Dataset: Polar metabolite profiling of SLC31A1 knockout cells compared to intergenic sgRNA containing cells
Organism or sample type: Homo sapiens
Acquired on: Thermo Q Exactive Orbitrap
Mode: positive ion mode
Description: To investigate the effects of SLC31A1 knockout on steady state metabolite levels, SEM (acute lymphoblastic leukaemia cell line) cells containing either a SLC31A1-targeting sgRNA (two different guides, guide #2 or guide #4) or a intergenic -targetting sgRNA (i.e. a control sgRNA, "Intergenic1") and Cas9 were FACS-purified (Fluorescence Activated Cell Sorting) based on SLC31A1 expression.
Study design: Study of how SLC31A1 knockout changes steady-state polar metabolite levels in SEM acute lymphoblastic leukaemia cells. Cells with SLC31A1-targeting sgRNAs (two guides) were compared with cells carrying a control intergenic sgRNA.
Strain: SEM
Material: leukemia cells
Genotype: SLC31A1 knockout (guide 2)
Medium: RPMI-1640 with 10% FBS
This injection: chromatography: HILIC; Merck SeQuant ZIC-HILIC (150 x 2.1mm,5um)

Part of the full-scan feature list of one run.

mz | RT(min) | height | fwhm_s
107.065 | 9.88 | 3.8e5 | 10
353.107 | 9.88 | 3.8e5 | 10
144.048 | 9.88 | 3.7e5 | 25
505.085 | 9.88 | 3.1e5 | 7
184.099 | 9.90 | 9.9e5 | 14
184.049 | 9.90 | 9.5e5 | 16
184.094 | 9.90 | 7.5e5 | 15
124.087 | 9.90 | 6.7e5 | 323
207.059 | 9.90 | 6.4e5 | 22
71.072 | 9.90 | 2.7e5 | 17
153.071 | 9.90 | 2.1e5 | 13
298.097 | 9.94 | 2.4e5 | 12
711.118 | 9.94 | 2.0e5 | 7
100.112 | 9.94 | 1.6e5 | 17
284.032 | 9.96 | 8.4e5 | 29
244.165 | 9.96 | 3.9e5 | 8
241.154 | 9.96 | 3.6e5 | 478
118.079 | 9.96 | 3.1e5 | 54
266.115 | 9.96 | 2.0e5 | 14
125.038 | 9.96 | 1.9e5 | 10
100.039 | 9.98 | 2.8e5 | 27
90.055 | 10.00 | 5.3e5 | 15
710.115 | 10.00 | 5.1e5 | 9
336.140 | 10.00 | 2.9e5 | 3
81.045 | 10.00 | 2.0e5 | 12
602.027 | 10.00 | 2.0e5 | 7
162.076 | 10.02 | 1.1e6 | 9
184.101 | 10.02 | 5.2e5 | 13
88.039 | 10.02 | 3.4e5 | 10
148.080 | 10.02 | 2.8e5 | 21
345.105 | 10.02 | 1.8e5 | 8
262.163 | 10.02 | 1.2e5 | 10
144.066 | 10.04 | 6.6e5 | 7
92.046 | 10.04 | 4.5e5 | 8
691.137 | 10.04 | 2.4e5 | 12
280.102 | 10.04 | 1.7e5 | 23
121.045 | 10.04 | 1.6e5 | 7
717.159 | 10.04 | 1.3e5 | 9
322.017 | 10.04 | 1.3e5 | 29
100.076 | 10.04 | 1.1e5 | 12
84.064 | 10.04 | 1.0e5 | 63
184.142 | 10.05 | 1.1e6 | 6
306.075 | 10.05 | 6.4e5 | 10
155.107 | 10.05 | 4.3e5 | 484
190.071 | 10.05 | 4.2e5 | 27
212.105 | 10.05 | 3.9e5 | 9
376.026 | 10.05 | 3.6e5 | 10
530.054 | 10.05 | 2.8e5 | 13
543.025 | 10.05 | 2.5e5 | 9
398.082 | 10.07 | 7.3e5 | 10
176.962 | 10.07 | 2.5e5 | 13
321.092 | 10.07 | 2.2e5 | 14
273.000 | 10.07 | 2.2e5 | 10
290.269 | 10.07 | 2.0e5 | 21
149.060 | 10.07 | 1.7e5 | 12
132.077 | 10.07 | 1.4e5 | 27
340.988 | 10.07 | 1.2e5 | 9
140.011 | 10.09 | 1.0e6 | 10
716.155 | 10.09 | 4.6e5 | 10
250.998 | 10.09 | 4.0e5 | 13
212.084 | 10.09 | 3.9e5 | 14
378.068 | 10.09 | 3.7e5 | 13
80.973 | 10.09 | 2.4e5 | 7
178.123 | 10.09 | 2.3e5 | 41
212.176 | 10.09 | 1.8e5 | 17
216.985 | 10.09 | 1.7e5 | 13
195.003 | 10.11 | 1.0e6 | 9
184.003 | 10.11 | 2.7e5 | 9
506.014 | 10.11 | 2.3e5 | 13
272.980 | 10.11 | 2.2e5 | 12
491.032 | 10.11 | 2.0e5 | 13
261.072 | 10.11 | 1.5e5 | 14
292.102 | 10.11 | 1.1e5 | 27
450.018 | 10.13 | 4.2e5 | 13
258.984 | 10.13 | 1.6e5 | 9
125.107 | 10.13 | 1.3e5 | 16
157.170 | 10.13 | 9.9e4 | 36
293.098 | 10.15 | 6.6e5 | 9
348.070 | 10.15 | 4.3e5 | 25
308.097 | 10.15 | 2.8e5 | 10
279.159 | 10.15 | 2.4e5 | 478
215.016 | 10.15 | 1.8e5 | 7
420.331 | 10.15 | 1.7e5 | 20
328.125 | 10.15 | 1.2e5 | 9
132.065 | 10.17 | 3.6e5 | 49
277.150 | 10.17 | 2.3e5 | 13
99.055 | 10.17 | 1.4e5 | 195
134.081 | 10.17 | 1.4e5 | 9
321.054 | 10.19 | 1.1e6 | 13
164.055 | 10.19 | 4.2e5 | 22
86.096 | 10.19 | 4.0e5 | 16
271.103 | 10.19 | 3.4e5 | 12
448.047 | 10.19 | 2.2e5 | 10
301.053 | 10.19 | 2.1e5 | 9
170.096 | 10.19 | 1.7e5 | 128
214.071 | 10.21 | 3.4e5 | 45
445.977 | 10.21 | 1.9e5 | 256
277.053 | 10.21 | 1.2e5 | 10
169.134 | 10.21 | 1.2e5 | 44
273.119 | 10.21 | 1.1e5 | 9
125.071 | 10.23 | 6.0e5 | 45
250.051 | 10.23 | 5.8e5 | 30
207.124 | 10.23 | 1.5e5 | 168
210.035 | 10.23 | 1.5e5 | 14
110.071 | 10.23 | 1.1e5 | 51
191.111 | 10.23 | 1.0e5 | 93
160.181 | 10.23 | 1.0e5 | 15
275.135 | 10.25 | 2.6e5 | 12
235.080 | 10.25 | 2.4e5 | 24
166.077 | 10.27 | 4.1e5 | 12
270.044 | 10.27 | 3.3e5 | 16
420.318 | 10.27 | 1.9e5 | 470
148.054 | 10.27 | 1.4e5 | 22
303.177 | 10.27 | 1.2e5 | 7
296.064 | 10.29 | 6.8e5 | 10
138.055 | 10.29 | 5.6e5 | 15
166.064 | 10.29 | 5.6e5 | 19
129.139 | 10.29 | 3.6e5 | 23
188.053 | 10.29 | 2.9e5 | 12
166.014 | 10.29 | 2.5e5 | 19
259.092 | 10.29 | 1.5e5 | 22
78.055 | 10.29 | 1.3e5 | 52
130.086 | 10.29 | 1.1e5 | 14
422.035 | 10.29 | 1.1e5 | 9
166.060 | 10.29 | 9.9e4 | 9
370.004 | 10.29 | 9.9e4 | 8
205.082 | 10.30 | 4.7e5 | 12
167.068 | 10.30 | 3.1e5 | 15
757.087 | 10.30 | 3.1e5 | 12
111.055 | 10.30 | 1.5e5 | 37
252.048 | 10.30 | 1.4e5 | 9
274.092 | 10.30 | 1.1e5 | 20
263.087 | 10.32 | 7.7e5 | 19
204.087 | 10.32 | 7.6e5 | 15
630.070 | 10.32 | 5.0e5 | 13
72.044 | 10.32 | 1.9e5 | 19
324.059 | 10.32 | 1.9e5 | 10
405.009 | 10.32 | 1.7e5 | 14
126.055 | 10.32 | 1.4e5 | 42
663.452 | 10.34 | 2.4e5 | 187
105.074 | 10.34 | 1.9e5 | 243
652.052 | 10.34 | 1.9e5 | 13
244.048 | 10.34 | 1.9e5 | 16
238.092 | 10.34 | 1.8e5 | 28
117.066 | 10.34 | 1.8e5 | 29
615.153 | 10.34 | 1.5e5 | 13
219.098 | 10.34 | 1.2e5 | 34
230.139 | 10.34 | 1.2e5 | 252
310.049 | 10.34 | 1.2e5 | 57
189.087 | 10.34 | 1.0e5 | 14
149.060 | 10.34 | 1.0e5 | 16
348.021 | 10.34 | 1.0e5 | 10
185.056 | 10.36 | 6.8e5 | 10
246.116 | 10.36 | 2.5e5 | 13
680.478 | 10.36 | 2.5e5 | 189
166.016 | 10.36 | 1.8e5 | 20
418.005 | 10.36 | 1.7e5 | 22
121.069 | 10.36 | 1.4e5 | 22
167.045 | 10.36 | 1.3e5 | 14
178.071 | 10.36 | 1.2e5 | 36
192.131 | 10.36 | 9.9e4 | 10
144.982 | 10.38 | 1.1e6 | 90
245.077 | 10.38 | 5.1e5 | 12
146.980 | 10.38 | 4.9e5 | 60
212.056 | 10.38 | 2.7e5 | 27
166.129 | 10.38 | 2.3e5 | 14
215.066 | 10.38 | 2.2e5 | 15
182.045 | 10.38 | 1.5e5 | 28
320.108 | 10.38 | 1.2e5 | 9
244.081 | 10.40 | 6.1e5 | 85
237.196 | 10.40 | 1.7e5 | 287
172.097 | 10.40 | 1.1e5 | 276
153.051 | 10.40 | 1.1e5 | 476
236.998 | 10.40 | 1.0e5 | 13
200.056 | 10.42 | 3.0e5 | 61
139.050 | 10.42 | 1.6e5 | 429
217.082 | 10.42 | 1.5e5 | 70
184.087 | 10.42 | 1.3e5 | 20
194.045 | 10.42 | 1.3e5 | 21
255.047 | 10.42 | 1.2e5 | 8
225.123 | 10.42 | 1.2e5 | 28
276.119 | 10.44 | 3.4e5 | 23
218.066 | 10.44 | 2.7e5 | 45
174.998 | 10.44 | 1.9e5 | 16
202.071 | 10.44 | 1.5e5 | 46
347.097 | 10.44 | 1.3e5 | 14
222.051 | 10.44 | 1.3e5 | 9
231.048 | 10.44 | 1.2e5 | 8
213.160 | 10.44 | 9.7e4 | 217
215.055 | 10.46 | 3.4e5 | 12
233.066 | 10.46 | 3.0e5 | 10
191.066 | 10.46 | 2.7e5 | 19
307.063 | 10.46 | 2.4e5 | 14
262.151 | 10.46 | 1.4e5 | 10
255.065 | 10.46 | 1.1e5 | 7
233.077 | 10.48 | 1.6e5 | 34
212.015 | 10.48 | 1.2e5 | 13
347.167 | 10.48 | 1.1e5 | 10
304.066 | 10.48 | 1.1e5 | 23
256.030 | 10.48 | 1.1e5 | 14
197.045 | 10.48 | 1.1e5 | 6
148.067 | 10.48 | 1.1e5 | 10
86.060 | 10.50 | 6.1e5 | 261
255.008 | 10.50 | 2.4e5 | 13
224.076 | 10.50 | 2.4e5 | 19
235.056 | 10.50 | 1.9e5 | 15
224.055 | 10.50 | 1.3e5 | 16
156.987 | 10.50 | 1.1e5 | 13
289.053 | 10.52 | 1.9e5 | 17
277.139 | 10.52 | 1.7e5 | 9
312.092 | 10.52 | 1.3e5 | 17
282.058 | 10.52 | 1.1e5 | 17
766.696 | 10.52 | 1.1e5 | 7
414.977 | 10.52 | 1.1e5 | 9
143.082 | 10.52 | 1.0e5 | 53
206.066 | 10.54 | 3.5e5 | 16
242.066 | 10.54 | 3.2e5 | 19
235.092 | 10.54 | 2.3e5 | 19
257.077 | 10.54 | 2.3e5 | 14
365.068 | 10.54 | 2.2e5 | 17
232.081 | 10.54 | 1.8e5 | 58
349.054 | 10.54 | 1.5e5 | 13
262.081 | 10.54 | 1.1e5 | 15
269.027 | 10.54 | 1.1e5 | 9
332.097 | 10.54 | 1.0e5 | 55
321.071 | 10.54 | 9.7e4 | 8
134.118 | 10.56 | 9.6e5 | 21
210.061 | 10.56 | 6.3e5 | 15
233.027 | 10.56 | 6.2e5 | 14
192.050 | 10.56 | 4.6e5 | 16
254.087 | 10.56 | 3.6e5 | 27
187.071 | 10.56 | 2.5e5 | 10
272.076 | 10.56 | 2.2e5 | 33
174.040 | 10.56 | 1.5e5 | 20
304.045 | 10.56 | 1.4e5 | 7
324.092 | 10.56 | 1.3e5 | 12
300.071 | 10.56 | 1.1e5 | 45
247.045 | 10.56 | 9.8e4 | 8
248.076 | 10.58 | 4.6e5 | 12
241.031 | 10.58 | 4.5e5 | 10
284.097 | 10.58 | 4.3e5 | 10
232.140 | 10.58 | 2.7e5 | 15
275.037 | 10.58 | 2.6e5 | 13
271.027 | 10.58 | 2.5e5 | 13
246.985 | 10.58 | 2.4e5 | 14
184.006 | 10.58 | 2.1e5 | 20
251.041 | 10.58 | 2.0e5 | 12
365.206 | 10.58 | 1.9e5 | 203
270.059 | 10.58 | 1.8e5 | 15
137.046 | 10.58 | 1.6e5 | 10
186.040 | 10.58 | 1.2e5 | 125
74.060 | 10.58 | 1.2e5 | 110
297.060 | 10.58 | 1.1e5 | 13
830.422 | 10.58 | 1.1e5 | 8
176.055 | 10.58 | 9.8e4 | 39
262.103 | 10.59 | 2.3e5 | 19
166.097 | 10.59 | 1.4e5 | 248
461.015 | 10.59 | 1.2e5 | 8
248.042 | 10.59 | 1.1e5 | 8
296.097 | 10.59 | 1.1e5 | 73
414.076 | 10.59 | 1.0e5 | 12
251.000 | 10.59 | 9.9e4 | 137
313.175 | 10.61 | 2.8e5 | 264
264.071 | 10.61 | 2.6e5 | 20
291.082 | 10.61 | 1.9e5 | 12
226.056 | 10.61 | 1.4e5 | 10
337.087 | 10.61 | 1.2e5 | 12
254.175 | 10.61 | 1.1e5 | 99
232.045 | 10.61 | 9.7e4 | 10
266.087 | 10.63 | 3.5e5 | 34
766.621 | 10.63 | 2.1e5 | 8
439.020 | 10.63 | 1.9e5 | 10
347.058 | 10.63 | 1.8e5 | 13
252.992 | 10.63 | 1.8e5 | 14
142.026 | 10.63 | 1.5e5 | 15
187.021 | 10.63 | 1.4e5 | 9
431.079 | 10.63 | 1.3e5 | 39
461.000 | 10.63 | 1.1e5 | 8
237.080 | 10.63 | 1.0e5 | 29
203.066 | 10.63 | 9.8e4 | 17
209.003 | 10.65 | 5.1e5 | 14
191.164 | 10.65 | 2.4e5 | 603
112.039 | 10.65 | 1.5e5 | 42
290.087 | 10.65 | 1.3e5 | 41
224.977 | 10.65 | 1.1e5 | 10
442.098 | 10.65 | 1.1e5 | 12
158.081 | 10.65 | 1.0e5 | 168
244.045 | 10.67 | 5.0e5 | 15
221.077 | 10.67 | 4.4e5 | 12
392.287 | 10.67 | 2.7e5 | 496
342.103 | 10.67 | 1.4e5 | 13
712.363 | 10.67 | 1.3e5 | 17
664.740 | 10.67 | 1.0e5 | 12
236.076 | 10.69 | 9.8e5 | 31
274.975 | 10.69 | 1.1e5 | 15
266.027 | 10.71 | 1.4e5 | 12
183.040 | 10.71 | 9.8e4 | 38
314.108 | 10.73 | 5.5e5 | 13
712.149 | 10.73 | 2.6e5 | 10
259.042 | 10.73 | 2.3e5 | 16
155.082 | 10.73 | 2.0e5 | 23
338.076 | 10.73 | 1.6e5 | 9
140.034 | 10.75 | 3.0e5 | 16
767.005 | 10.75 | 1.1e5 | 5
180.050 | 10.77 | 2.0e5 | 10
162.040 | 10.77 | 1.0e5 | 8
172.024 | 10.79 | 9.6e5 | 10
146.045 | 10.79 | 5.1e5 | 12
143.045 | 10.79 | 3.6e5 | 13
299.087 | 10.79 | 3.1e5 | 10
161.056 | 10.79 | 2.9e5 | 10
145.061 | 10.79 | 2.4e5 | 9
248.087 | 10.79 | 1.6e5 | 17
987.910 | 10.79 | 1.4e5 | 12
824.261 | 10.79 | 1.2e5 | 10
142.037 | 10.79 | 1.0e5 | 8
150.998 | 10.81 | 4.9e5 | 13
198.040 | 10.81 | 4.3e5 | 12
216.050 | 10.81 | 1.3e5 | 44
301.053 | 10.81 | 1.2e5 | 34
335.073 | 10.83 | 3.7e5 | 10
712.006 | 10.83 | 2.6e5 | 13
712.220 | 10.83 | 2.3e5 | 14
290.145 | 10.83 | 2.2e5 | 10
222.982 | 10.83 | 2.2e5 | 12
165.051 | 10.83 | 1.3e5 | 12
129.038 | 10.83 | 1.2e5 | 10
357.055 | 10.83 | 1.1e5 | 8
393.102 | 10.83 | 9.9e4 | 20
246.061 | 10.85 | 4.8e5 | 15
230.027 | 10.85 | 2.1e5 | 12
711.863 | 10.85 | 1.7e5 | 41
391.085 | 10.85 | 1.4e5 | 30
381.051 | 10.85 | 1.2e5 | 6
223.075 | 10.87 | 3.8e5 | 10
184.066 | 10.87 | 3.7e5 | 22
317.047 | 10.87 | 3.5e5 | 12
276.071 | 10.87 | 2.2e5 | 40
171.005 | 10.87 | 1.8e5 | 10
212.015 | 10.87 | 1.3e5 | 15
203.052 | 10.89 | 1.0e6 | 9
184.049 | 10.89 | 5.6e5 | 9
706.653 | 10.89 | 4.4e5 | 21
245.026 | 10.89 | 4.2e5 | 10
618.573 | 10.89 | 4.1e5 | 14
212.177 | 10.89 | 2.2e5 | 58
766.774 | 10.89 | 2.2e5 | 10
281.030 | 10.89 | 1.8e5 | 7
294.081 | 10.89 | 1.8e5 | 67
304.161 | 10.89 | 1.3e5 | 13
248.983 | 10.89 | 1.0e5 | 9
706.367 | 10.90 | 1.1e6 | 31
618.322 | 10.90 | 9.3e5 | 26
184.065 | 10.90 | 3.9e5 | 23
830.506 | 10.90 | 1.6e5 | 23
766.928 | 10.90 | 1.5e5 | 15
306.081 | 10.90 | 1.4e5 | 59
830.422 | 10.90 | 1.3e5 | 16
208.045 | 10.90 | 1.2e5 | 20
419.079 | 10.90 | 1.0e5 | 15
618.448 | 10.92 | 5.6e5 | 17
260.197 | 10.92 | 2.6e5 | 16
766.852 | 10.92 | 2.6e5 | 14
250.056 | 10.92 | 1.3e5 | 16
988.312 | 10.92 | 1.2e5 | 23
729.964 | 10.92 | 1.1e5 | 14
294.021 | 10.92 | 1.0e5 | 13
617.696 | 10.94 | 5.8e5 | 34
823.594 | 10.94 | 4.2e5 | 33
824.095 | 10.94 | 2.3e5 | 19
400.243 | 10.94 | 2.2e5 | 251
212.081 | 10.94 | 2.2e5 | 71
212.012 | 10.94 | 2.0e5 | 28
283.042 | 10.94 | 1.6e5 | 9
322.076 | 10.94 | 1.2e5 | 29
324.059 | 10.94 | 1.2e5 | 10
710.034 | 10.96 | 5.5e5 | 10
214.099 | 10.96 | 5.3e5 | 119
705.794 | 10.96 | 5.0e5 | 27
823.426 | 10.96 | 3.3e5 | 17
389.130 | 10.96 | 1.7e5 | 9
447.067 | 10.96 | 1.5e5 | 12
348.092 | 10.96 | 1.3e5 | 42
273.071 | 10.96 | 1.1e5 | 50
214.034 | 10.96 | 9.8e4 | 23
212.085 | 10.98 | 5.2e5 | 160
222.040 | 10.98 | 3.4e5 | 9
272.039 | 10.98 | 1.6e5 | 16
707.982 | 10.98 | 1.4e5 | 14
988.111 | 10.98 | 1.3e5 | 33
212.078 | 10.98 | 1.1e5 | 24
706.510 | 11.00 | 7.3e5 | 28
627.948 | 11.00 | 3.0e5 | 16
212.179 | 11.00 | 1.8e5 | 27
830.673 | 11.00 | 1.6e5 | 22
184.140 | 11.00 | 1.2e5 | 12
234.061 | 11.00 | 1.0e5 | 52
567.969 | 11.02 | 4.7e5 | 13
711.934 | 11.02 | 2.5e5 | 12
201.051 | 11.02 | 2.4e5 | 26
